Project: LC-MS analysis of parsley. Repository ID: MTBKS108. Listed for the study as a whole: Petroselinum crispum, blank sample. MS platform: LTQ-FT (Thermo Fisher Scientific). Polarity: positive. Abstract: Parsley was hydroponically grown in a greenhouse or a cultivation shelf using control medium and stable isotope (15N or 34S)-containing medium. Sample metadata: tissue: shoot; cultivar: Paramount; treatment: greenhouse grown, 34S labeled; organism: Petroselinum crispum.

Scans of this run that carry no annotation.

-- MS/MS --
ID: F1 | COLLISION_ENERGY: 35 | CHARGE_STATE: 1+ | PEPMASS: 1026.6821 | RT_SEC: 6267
M/Z | int
:--- | :---
367.2015 | 27
491.2911 | 100
577.7113 | 30
615.6388 | 83
666.3160 | 42
686.6732 | 41
788.4331 | 86
807.5487 | 76
871.7234 | 44
970.2170 | 72

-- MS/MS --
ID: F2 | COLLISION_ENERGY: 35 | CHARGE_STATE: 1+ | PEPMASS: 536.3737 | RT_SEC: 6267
M/Z | int
:--- | :---
281.2083 | 81
282.1420 | 54
297.1217 | 7
363.4120 | 7
449.3016 | 7
477.2868 | 20
479.2734 | 13
503.8696 | 40
505.9908 | 37
519.7463 | 100

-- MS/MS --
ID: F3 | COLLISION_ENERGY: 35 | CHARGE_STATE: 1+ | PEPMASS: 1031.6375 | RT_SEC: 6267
M/Z | int
:--- | :---
329.0409 | 73
403.0991 | 44
407.1388 | 48
547.5590 | 62
661.8938 | 61
663.1445 | 44
669.7001 | 42
799.4750 | 100
813.4600 | 64
976.0970 | 71

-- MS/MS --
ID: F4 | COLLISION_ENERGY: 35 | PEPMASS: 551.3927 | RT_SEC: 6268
M/Z | int
:--- | :---
298.2202 | 100
393.3255 | 11
394.2540 | 12
437.3168 | 11
449.4194 | 10
491.3210 | 13
493.3854 | 24
495.3251 | 15
506.2592 | 14
533.3752 | 16

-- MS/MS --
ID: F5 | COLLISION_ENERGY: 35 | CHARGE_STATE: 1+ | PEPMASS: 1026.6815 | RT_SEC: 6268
M/Z | int
:--- | :---
523.5234 | 47
581.3528 | 41
633.9794 | 62
753.8580 | 50
765.2931 | 100
823.7257 | 85
939.5172 | 37
1009.8702 | 50

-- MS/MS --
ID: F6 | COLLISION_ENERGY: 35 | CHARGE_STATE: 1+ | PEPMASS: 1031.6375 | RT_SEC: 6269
M/Z | int
:--- | :---
489.5335 | 39
493.7351 | 47
579.4934 | 59
715.3947 | 65
719.6127 | 52
763.4329 | 39
845.7249 | 43
932.6031 | 87
989.6083 | 47
1015.2231 | 100

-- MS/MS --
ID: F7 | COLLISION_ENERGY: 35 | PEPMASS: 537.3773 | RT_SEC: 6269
M/Z | int
:--- | :---
281.2518 | 100
282.1260 | 60
365.3588 | 18
449.3010 | 14
477.3752 | 26
479.4903 | 27
504.0799 | 49
506.0673 | 33
519.2950 | 36
519.9772 | 83

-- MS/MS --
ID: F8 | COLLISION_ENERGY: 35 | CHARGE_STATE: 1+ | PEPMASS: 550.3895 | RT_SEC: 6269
M/Z | int
:--- | :---
337.2137 | 55
477.4728 | 62
488.3516 | 87
491.2628 | 76
493.5130 | 49
494.9982 | 64
522.7507 | 66
523.5073 | 66
533.4398 | 100
534.0753 | 53

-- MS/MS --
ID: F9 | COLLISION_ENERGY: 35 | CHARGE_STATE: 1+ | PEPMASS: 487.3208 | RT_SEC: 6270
M/Z | int
:--- | :---
148.9818 | 34
281.1237 | 44
293.2540 | 27
307.2184 | 35
323.2298 | 39
387.2901 | 20
389.3086 | 81
403.3117 | 59
431.2878 | 44
469.3087 | 100

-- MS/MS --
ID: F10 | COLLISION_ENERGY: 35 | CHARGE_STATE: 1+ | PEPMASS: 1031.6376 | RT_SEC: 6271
M/Z | int
:--- | :---
513.1733 | 34
529.0878 | 52
544.3762 | 52
545.6635 | 88
637.8341 | 34
889.5380 | 43
959.8383 | 49
973.4135 | 100
974.1301 | 52
1014.9679 | 38

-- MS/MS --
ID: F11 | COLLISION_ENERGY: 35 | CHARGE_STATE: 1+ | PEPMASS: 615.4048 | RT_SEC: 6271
M/Z | int
:--- | :---
221.2025 | 19
286.2242 | 46
297.2309 | 10
377.3815 | 15
389.3110 | 14
523.3793 | 100
557.5037 | 15
579.2604 | 19
596.9510 | 16
597.5528 | 64

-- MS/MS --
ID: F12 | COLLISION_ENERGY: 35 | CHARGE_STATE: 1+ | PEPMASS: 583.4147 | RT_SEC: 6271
M/Z | int
:--- | :---
221.0903 | 21
375.3292 | 11
379.3296 | 8
403.3203 | 9
491.3482 | 39
509.3279 | 8
527.3418 | 8
547.4135 | 14
564.7161 | 13
565.4245 | 100
